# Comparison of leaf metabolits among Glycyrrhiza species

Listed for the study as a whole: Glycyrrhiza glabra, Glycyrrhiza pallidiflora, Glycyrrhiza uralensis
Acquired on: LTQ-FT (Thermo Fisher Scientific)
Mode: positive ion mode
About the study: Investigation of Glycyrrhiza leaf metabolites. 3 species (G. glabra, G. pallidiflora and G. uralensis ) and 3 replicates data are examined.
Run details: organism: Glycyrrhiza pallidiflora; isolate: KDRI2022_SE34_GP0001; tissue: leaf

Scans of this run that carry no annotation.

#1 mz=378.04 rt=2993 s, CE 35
-----
> 309.98  100
-----

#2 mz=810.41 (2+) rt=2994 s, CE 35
-----
> 1221.56  11
> 1165.58  15
> 1164.54  27
> 1065.45  12
> 793.25  10
> 788.15  28
> 737.01  72
> 736.35  100
> 723.09  10
> 722.44  13
> 680.50  35
> 679.87  51
> 666.51  9
> 665.88  15
-----

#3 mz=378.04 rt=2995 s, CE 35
-----
> 309.94  100
-----

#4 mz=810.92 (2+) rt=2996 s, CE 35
-----
> 1221.56  7
> 1165.55  9
> 1164.50  17
> 1065.47  7
> 994.49  4
> 793.19  7
> 788.18  19
> 736.61  100
> 723.10  6
> 722.45  9
> 680.49  21
> 679.87  34
> 666.50  7
> 665.90  8
-----

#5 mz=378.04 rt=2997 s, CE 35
-----
> 309.99  100
-----

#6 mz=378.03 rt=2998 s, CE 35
-----
> 309.97  100
-----

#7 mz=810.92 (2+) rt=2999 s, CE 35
-----
> 1222.59  4
> 1221.59  6
> 1165.57  9
> 1164.55  16
> 1065.50  7
> 793.18  10
> 788.09  16
> 737.54  6
> 736.61  100
> 727.63  5
> 722.60  12
> 681.11  4
> 680.07  50
> 666.09  12
-----

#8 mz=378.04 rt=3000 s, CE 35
-----
> 310.00  100
-----

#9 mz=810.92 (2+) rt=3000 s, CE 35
-----
> 1221.55  8
> 1165.54  11
> 1164.53  17
> 1065.49  7
> 793.21  9
> 788.07  17
> 737.46  8
> 736.59  100
> 727.73  5
> 722.64  13
> 680.49  24
> 679.87  33
> 666.54  6
> 665.85  9
-----

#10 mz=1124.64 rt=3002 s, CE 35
-----
> 1106.68  22
> 1105.69  22
> 1066.65  85
> 1065.65  100
> 995.65  6
> 994.58  8
-----

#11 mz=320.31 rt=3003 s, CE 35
-----
> 314.83  74
> 312.18  49
> 303.12  86
> 302.18  90
> 279.28  87
> 275.17  72
> 273.09  64
> 267.09  98
> 265.23  39
> 262.09  29
> 243.19  100
> 241.35  49
> 234.89  50
> 219.99  37
-----

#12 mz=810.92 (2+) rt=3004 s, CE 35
-----
> 1221.59  7
> 1165.56  11
> 1164.54  18
> 1065.49  8
> 793.75  7
> 788.12  19
> 737.46  9
> 736.58  100
> 727.72  5
> 723.13  7
> 722.39  8
> 680.46  26
> 679.82  32
> 666.06  16
-----
